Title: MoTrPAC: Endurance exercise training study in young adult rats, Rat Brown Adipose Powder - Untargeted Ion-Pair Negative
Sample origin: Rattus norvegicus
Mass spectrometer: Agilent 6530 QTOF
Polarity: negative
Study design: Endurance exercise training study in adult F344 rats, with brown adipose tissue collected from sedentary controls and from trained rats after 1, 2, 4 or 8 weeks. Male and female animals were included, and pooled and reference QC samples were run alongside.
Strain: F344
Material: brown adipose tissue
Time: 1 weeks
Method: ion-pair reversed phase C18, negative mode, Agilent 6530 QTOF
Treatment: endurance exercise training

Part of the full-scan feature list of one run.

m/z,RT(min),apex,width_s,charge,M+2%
980.017,0.09,5.0e5,4,1,5
982.992,0.09,8.5e4,4,-,-
955.971,0.09,3.7e4,4,-,-
966.002,0.09,1.5e4,4,-,-
310.204,0.35,1.8e4,7,1,-
59.015,0.37,2.8e4,10,-,-
116.929,0.97,1.4e4,18,-,-
447.032,1.02,5.9e4,3,-,-
201.025,1.02,5.2e4,4,-,-
365.029,1.02,4.5e4,3,-,-
502.989,1.07,3.4e4,10,1,-
478.997,1.07,2.6e4,4,-,-
569.020,1.07,1.6e4,10,-,-
141.021,1.10,4.1e5,7,1,1
598.970,1.10,2.3e5,7,1,25
680.975,1.10,2.1e5,7,1,26
418.985,1.10,2.0e5,7,1,16
696.950,1.10,1.9e5,6,1,31
778.955,1.10,1.7e5,10,1,36
321.005,1.10,1.6e5,7,1,-
516.965,1.10,1.6e5,7,1,23
762.980,1.10,1.5e5,7,1,28
614.945,1.10,1.5e5,6,1,32
860.960,1.10,1.2e5,10,1,35
794.930,1.10,1.2e5,6,1,40
876.935,1.10,1.1e5,6,1,41
434.960,1.10,1.0e5,6,1,24
958.940,1.10,9.3e4,6,1,45
712.925,1.10,9.2e4,6,1,42
336.980,1.10,8.5e4,7,1,17
942.964,1.10,8.4e4,7,1,37
59.016,1.10,7.8e4,11,1,-
974.915,1.10,7.1e4,6,1,47
156.995,1.10,6.8e4,7,-,-
892.909,1.10,6.8e4,6,1,44
1040.944,1.10,6.6e4,7,1,47
532.939,1.10,6.6e4,6,1,32
1056.920,1.10,6.2e4,6,1,50
1024.969,1.10,5.4e4,7,1,37
239.000,1.10,5.3e4,7,1,11
810.904,1.10,5.1e4,6,1,49
630.919,1.10,4.7e4,6,1,41
1138.925,1.10,4.4e4,6,1,58
1122.949,1.10,4.2e4,7,1,47
990.890,1.10,3.7e4,6,1,55
1072.895,1.10,3.7e4,6,1,66
1154.900,1.10,3.5e4,6,1,69
1106.973,1.10,3.1e4,7,-,-
728.899,1.10,2.5e4,6,1,50
908.884,1.10,2.3e4,6,-,-
450.934,1.10,2.2e4,6,-,-
352.955,1.10,2.1e4,5,-,-
1170.876,1.10,1.9e4,5,-,-
1088.870,1.10,1.7e4,5,-,-
826.880,1.10,1.3e4,5,-,-
846.985,1.12,3.2e4,9,-,-
928.991,1.12,1.7e4,4,-,-
404.013,1.13,2.5e4,7,-,-
763.096,1.13,1.3e4,4,-,-
747.005,1.15,1.3e5,10,-,-
731.027,1.15,7.3e4,4,1,-
551.043,1.15,5.1e4,4,1,-
813.030,1.15,4.0e4,3,1,-
633.047,1.15,3.0e4,3,-,-
993.017,1.15,2.6e4,7,1,-
895.034,1.15,2.2e4,3,1,-
650.028,1.15,2.0e4,10,-,-
830.012,1.15,1.8e4,10,-,-
715.050,1.15,1.7e4,3,-,-
220.119,1.22,1.2e5,4,-,-
179.056,1.22,5.4e4,5,1,-
146.082,1.22,4.6e4,4,-,-
477.222,1.22,2.5e4,3,-,-
239.077,1.22,2.2e4,5,-,-
145.062,1.23,1.0e5,4,1,-
316.117,1.23,7.4e4,4,1,-
285.112,1.23,5.0e4,4,-,-
214.049,1.23,3.9e4,5,1,-
242.080,1.23,3.7e4,5,1,-
542.215,1.23,3.4e4,3,-,-
402.165,1.23,2.5e4,4,-,-
104.035,1.23,2.4e4,4,-,-
500.168,1.23,1.8e4,3,-,-
131.046,1.23,1.8e4,4,-,-
799.318,1.23,1.7e4,3,-,-
306.167,1.23,1.5e4,4,-,-
325.125,1.23,1.3e4,4,-,-
381.111,1.25,2.1e5,5,1,5
410.128,1.25,1.2e5,4,-,-
660.156,1.25,5.4e4,4,1,21
792.244,1.25,4.2e4,3,-,-
667.230,1.25,3.4e4,4,-,-
917.258,1.25,2.9e4,3,1,26
763.225,1.25,2.3e4,4,-,-
1042.273,1.25,2.2e4,3,-,-
638.212,1.25,1.9e4,4,-,-
1167.286,1.25,1.7e4,4,1,44
535.142,1.25,1.4e4,3,-,-
631.138,1.27,9.7e4,5,-,-
756.153,1.27,8.3e4,4,-,-
881.167,1.27,7.4e4,4,-,-
1006.181,1.27,6.0e4,5,1,34
1131.195,1.27,5.9e4,4,1,43
506.125,1.27,4.7e4,4,-,-
785.171,1.27,3.2e4,4,1,27
910.186,1.27,2.5e4,4,1,36
589.092,1.27,2.2e4,5,1,18
1035.200,1.27,2.2e4,4,-,-
1160.214,1.27,2.1e4,4,-,-
839.122,1.27,2.1e4,5,1,26
964.135,1.27,2.1e4,4,-,-
883.164,1.27,1.8e4,4,-,-
758.152,1.27,1.8e4,4,-,-
633.137,1.27,1.6e4,4,-,-
1089.149,1.27,1.5e4,3,-,-
714.107,1.27,1.4e4,5,-,-
124.009,1.28,5.5e5,7,1,5
249.023,1.28,2.4e5,6,1,10
499.052,1.28,1.9e5,4,1,19
749.081,1.28,1.3e5,4,1,30
874.095,1.28,1.3e5,4,1,37
624.066,1.28,1.1e5,5,1,26
999.109,1.28,8.2e4,4,1,45
1124.123,1.28,5.8e4,3,-,-
79.959,1.28,5.1e4,7,1,5
1126.120,1.28,3.1e4,3,-,-
374.038,1.28,2.0e4,5,1,15
630.121,1.30,1.1e5,4,-,-
880.150,1.30,7.0e4,4,-,-
755.135,1.30,6.9e4,4,-,-
1005.164,1.30,3.9e4,4,-,-
887.218,1.30,3.5e4,4,-,-
1012.234,1.30,2.6e4,4,-,-
762.207,1.30,2.5e4,4,-,-
1137.248,1.30,1.8e4,4,-,-
505.106,1.32,9.6e4,4,-,-
636.175,1.32,7.2e4,4,-,-
886.204,1.32,4.8e4,4,-,-
511.161,1.32,4.7e4,4,1,-
637.190,1.32,4.2e4,4,-,-
892.258,1.32,2.9e4,4,1,-
761.189,1.32,2.7e4,4,-,-
380.091,1.32,2.5e4,4,-,-
364.092,1.32,2.4e4,7,1,-
768.260,1.32,1.4e4,4,-,-
779.354,1.33,3.8e4,4,-,-
387.165,1.33,2.5e4,4,-,-
427.127,1.33,2.4e4,5,1,-
310.126,1.33,1.5e4,5,1,-
367.106,1.35,6.2e4,4,1,-
88.041,1.35,5.9e4,5,1,-
130.063,1.35,5.9e4,5,1,-
452.138,1.35,4.9e4,4,1,12
397.116,1.35,3.3e4,4,-,-
851.400,1.35,2.1e4,4,-,-
595.316,1.35,1.8e4,4,-,-
589.262,1.35,1.7e4,4,1,-
466.124,1.37,8.0e4,5,1,9
472.179,1.37,4.5e4,5,1,-
353.096,1.37,1.9e4,4,-,-
675.293,1.37,1.4e4,4,-,-
341.110,1.38,7.5e4,5,1,-
401.131,1.38,3.0e4,5,1,-
228.081,1.38,2.8e4,4,1,-
125.018,1.38,2.6e4,4,-,-
570.197,1.38,2.3e4,4,-,-
59.015,1.38,1.6e4,8,-,-
457.170,1.38,1.4e4,3,-,-
458.190,1.40,1.8e4,7,-,-
173.094,1.40,1.4e4,5,-,-
482.129,1.42,3.5e4,4,1,-
369.101,1.42,1.6e4,4,-,-
140.012,1.43,5.1e4,7,-,-
116.072,1.43,4.1e4,8,1,-
242.080,1.43,2.2e4,6,-,-
78.960,1.43,1.8e4,8,-,-
173.010,1.43,1.6e4,12,-,-
279.074,1.45,1.3e4,11,1,-
303.013,1.63,1.5e4,10,-,-
111.020,1.73,2.2e4,9,1,-
306.033,1.80,1.9e4,10,1,-
319.077,1.80,1.3e4,7,-,-
148.044,1.82,2.4e4,9,1,-
226.083,1.83,1.8e4,12,1,-
230.047,1.83,1.8e4,9,1,-
388.036,1.83,1.5e4,10,1,-
141.017,1.88,2.1e4,28,-,-
234.976,2.05,2.3e4,33,1,48
381.009,2.05,2.0e4,19,1,-
299.007,2.05,2.0e4,21,1,-
398.982,2.05,1.3e4,21,1,-
135.031,2.07,1.9e4,12,1,-
374.993,2.07,1.4e4,20,1,-
463.013,2.08,1.5e4,18,-,-
217.003,2.10,4.3e4,28,1,-
180.066,2.22,4.3e4,9,1,-
283.164,2.22,1.7e4,7,-,-
333.143,2.23,2.0e4,8,1,-
151.026,2.30,6.4e4,15,-,-
370.080,2.35,1.6e4,25,1,-
288.076,2.36,2.5e4,22,-,-
359.150,2.38,2.8e4,10,1,-
212.090,2.38,2.4e4,12,1,-
441.153,2.38,1.8e4,11,1,-
518.246,2.38,1.6e4,8,1,-
377.123,2.38,1.4e4,8,-,-
243.062,2.40,9.9e4,13,1,2
374.157,2.40,7.8e4,7,1,4
283.164,2.40,6.2e4,7,1,-
130.088,2.40,4.3e4,8,1,-
436.242,2.40,3.2e4,7,1,-
430.223,2.40,2.6e4,7,1,-
289.184,2.40,2.6e4,7,-,-
365.169,2.40,2.4e4,10,1,-
512.226,2.40,1.9e4,8,1,-
396.139,2.40,1.8e4,11,1,-
589.319,2.40,1.8e4,6,1,-
448.195,2.40,1.6e4,7,1,32
380.177,2.40,1.6e4,10,1,-
583.300,2.40,1.5e4,7,1,-
980.017,2.43,5.4e5,4,1,4
1037.931,2.43,1.7e5,4,1,9
1051.946,2.43,3.0e4,3,1,-
982.994,2.43,2.5e4,3,-,-
130.944,2.45,2.1e4,16,1,-
117.929,2.45,1.8e4,16,-,-
116.929,2.46,1.6e5,16,-,-
99.926,2.46,1.5e4,16,-,-
325.066,2.50,1.8e4,10,1,-
359.003,2.51,1.6e4,13,1,110
217.003,2.56,3.4e4,31,-,-
299.006,2.61,1.5e4,28,-,-
381.009,2.63,1.4e4,24,-,-
267.073,3.70,3.2e4,7,1,-
146.046,3.75,5.6e4,11,1,-
315.081,3.76,3.8e4,9,1,4
331.046,3.76,1.6e4,8,1,-
245.971,3.78,1.6e4,9,1,-
183.971,3.78,1.6e4,6,-,-
116.929,3.90,4.5e4,13,-,-
267.073,3.93,3.4e4,10,1,-
234.976,4.18,1.8e4,29,-,-
217.003,4.23,2.4e4,26,-,-
158.939,4.26,1.7e4,25,-,-
132.030,4.36,1.5e4,6,-,-
167.021,4.44,3.3e4,9,1,-
183.016,4.48,2.3e4,10,1,-
165.005,4.49,1.5e4,10,-,-
980.017,4.71,3.0e5,4,1,5
1037.931,4.71,6.7e4,4,1,10
1051.946,4.71,2.0e4,4,1,-
1079.943,4.71,1.5e4,4,1,-
164.072,4.74,2.2e4,7,1,-
234.976,4.94,1.7e4,71,-,-
487.100,5.03,5.8e4,11,1,5
547.121,5.04,7.7e4,11,1,5
605.036,5.04,1.9e4,11,1,-
428.027,5.04,1.8e4,11,-,-
569.103,5.04,1.4e4,11,1,-
217.003,5.13,2.2e4,68,-,-
425.081,5.23,5.3e4,8,1,14
445.053,5.36,1.2e5,8,1,-
333.059,5.41,5.3e4,6,1,-
291.989,5.51,2.0e4,82,1,-
273.038,5.59,1.9e5,6,1,3
547.084,5.59,1.3e5,4,1,4
372.964,5.59,5.3e4,6,1,-
569.066,5.59,2.4e4,5,1,-
843.111,5.59,2.1e4,4,1,-
355.041,5.59,1.9e4,6,1,-
599.995,5.59,1.4e4,4,1,-
445.992,5.59,1.4e4,6,-,-
388.979,5.59,1.4e4,6,-,-
158.939,5.64,2.0e4,74,1,-
130.945,5.71,1.3e4,17,-,-
435.959,5.72,3.7e4,7,1,-
417.948,5.72,1.6e4,7,1,-
449.974,5.72,1.3e4,9,-,-
440.106,5.74,1.4e5,5,1,5
173.009,5.74,1.1e5,6,1,-
142.999,5.74,5.2e4,6,1,-
511.028,5.74,4.4e4,6,1,6
347.026,5.74,3.6e4,6,1,-
129.020,5.74,2.7e4,6,1,-
493.018,5.74,2.4e4,6,1,-
112.988,5.74,2.0e4,6,-,-
99.009,5.74,1.9e4,6,-,-
134.047,5.76,1.5e5,6,1,-
326.111,5.76,9.8e4,6,1,3
266.090,5.76,5.3e4,6,1,-
439.044,5.76,2.5e4,7,1,6
533.187,5.76,2.0e4,5,1,-
586.098,5.76,2.0e4,6,1,-
496.026,5.76,1.4e4,7,1,40
59.015,5.87,2.8e4,6,-,-
310.204,5.87,2.7e4,4,1,-
465.970,5.92,2.3e4,3,1,-
245.044,5.94,1.4e5,4,1,2
191.021,5.94,4.8e4,8,1,3
209.031,5.94,2.1e4,6,-,-
147.031,5.94,1.9e4,7,1,-
443.814,5.94,1.6e4,5,1,-
129.020,5.94,1.5e4,7,1,-
87.010,5.94,1.4e4,6,-,-
639.767,5.96,3.6e4,5,-,-
298.025,5.96,2.4e4,6,1,-
541.790,5.96,2.2e4,5,-,-
582.069,5.96,1.3e4,6,-,-
194.948,5.97,1.1e5,7,-,-
176.937,5.97,5.8e4,7,-,-
292.925,5.97,5.0e4,6,-,-
96.971,5.99,9.7e4,7,-,-
78.961,5.99,3.5e4,7,-,-
314.906,6.01,3.4e4,7,-,-
412.883,6.01,2.7e4,7,-,-
390.901,6.01,2.3e4,6,-,-
624.802,6.01,2.0e4,7,-,-
526.825,6.01,1.9e4,8,-,-
630.818,6.01,1.8e4,7,-,-
216.930,6.01,1.7e4,8,-,-
532.842,6.02,2.0e4,8,-,-
744.761,6.02,1.8e4,8,-,-
134.895,6.07,1.8e5,14,-,-
136.892,6.07,5.9e4,15,-,-
135.895,6.07,2.3e4,14,-,-
70.947,6.22,1.3e4,17,-,-
519.052,6.29,4.7e4,6,1,5
259.022,6.31,7.1e4,7,1,2
541.034,6.31,1.4e4,6,1,7
217.003,6.31,1.3e4,5,1,-
89.025,6.41,4.2e4,11,1,-
201.038,6.44,3.4e4,10,1,-
307.034,6.44,2.4e4,9,-,-
313.052,6.44,1.4e4,9,-,-
419.048,6.46,1.7e4,9,1,6
277.024,6.46,1.5e4,6,-,-
247.014,6.49,1.6e4,9,1,-
234.976,6.52,1.7e4,20,-,-
217.003,6.57,3.6e4,15,1,-
299.006,6.57,1.6e4,14,-,-
289.033,6.59,2.7e4,8,1,-
265.043,6.62,2.5e4,6,-,-
96.970,6.66,2.2e4,10,-,-
203.083,6.67,7.1e4,5,1,27
116.929,6.67,3.6e4,14,-,-
285.086,6.67,2.3e4,5,1,31
130.945,6.67,1.8e4,12,1,-
361.072,6.67,1.8e4,6,1,30
141.017,6.67,1.5e4,15,-,-
443.075,6.67,1.4e4,6,1,39
350.978,6.72,1.7e4,12,-,-
431.036,6.74,2.8e4,6,-,-
558.999,6.74,2.6e4,9,1,-
462.977,6.74,2.5e4,8,1,-
253.010,6.74,1.9e4,12,1,-
386.985,6.74,1.9e4,9,1,-
268.978,6.74,1.4e4,10,-,-
286.947,6.74,1.4e4,9,-,-
270.932,6.76,3.1e4,11,1,-
440.989,6.76,2.2e4,7,1,-
343.021,6.77,1.4e6,6,1,3
171.007,6.77,6.3e5,6,1,2
537.016,6.77,1.8e5,6,1,4
365.002,6.77,1.3e5,9,1,4
709.030,6.77,1.0e5,6,1,7
78.960,6.77,8.4e4,6,-,-
903.025,6.77,5.5e4,6,1,9
515.034,6.77,5.2e4,6,1,5
731.011,6.77,3.1e4,7,1,7
1091.004,6.77,2.9e4,6,1,15
897.008,6.77,2.7e4,6,1,10
472.063,6.77,2.3e4,6,-,-
552.983,6.77,2.0e4,9,1,11
1097.020,6.77,2.0e4,6,1,14
724.996,6.77,1.9e4,6,1,-
1075.038,6.77,1.7e4,5,1,-
1069.021,6.77,1.7e4,4,1,13
398.940,6.77,1.6e4,7,-,-
570.954,6.77,1.5e4,6,-,-
297.036,6.84,7.5e4,6,1,-
103.040,6.84,3.2e4,5,1,-
330.974,6.84,1.9e4,6,-,-
417.049,6.84,1.8e4,5,-,-
491.031,6.84,1.7e4,6,1,-
485.015,6.84,1.7e4,6,-,-
423.064,6.86,2.0e4,5,-,-
229.069,6.86,1.7e4,5,-,-
478.089,6.89,1.3e5,5,1,7
500.071,6.89,5.6e4,6,1,9
672.084,6.89,1.7e4,6,1,19
522.053,6.89,1.5e4,7,1,-
306.076,6.91,5.8e5,6,1,6
635.141,6.91,7.1e4,5,1,14
80.917,6.91,6.7e4,5,-,-
78.919,6.91,5.0e4,5,-,-
300.048,6.91,3.0e4,12,-,-
613.159,6.91,2.7e4,5,1,15
406.002,6.91,2.6e4,6,1,-
388.001,6.91,2.1e4,5,1,-
272.088,6.91,1.9e4,7,1,-
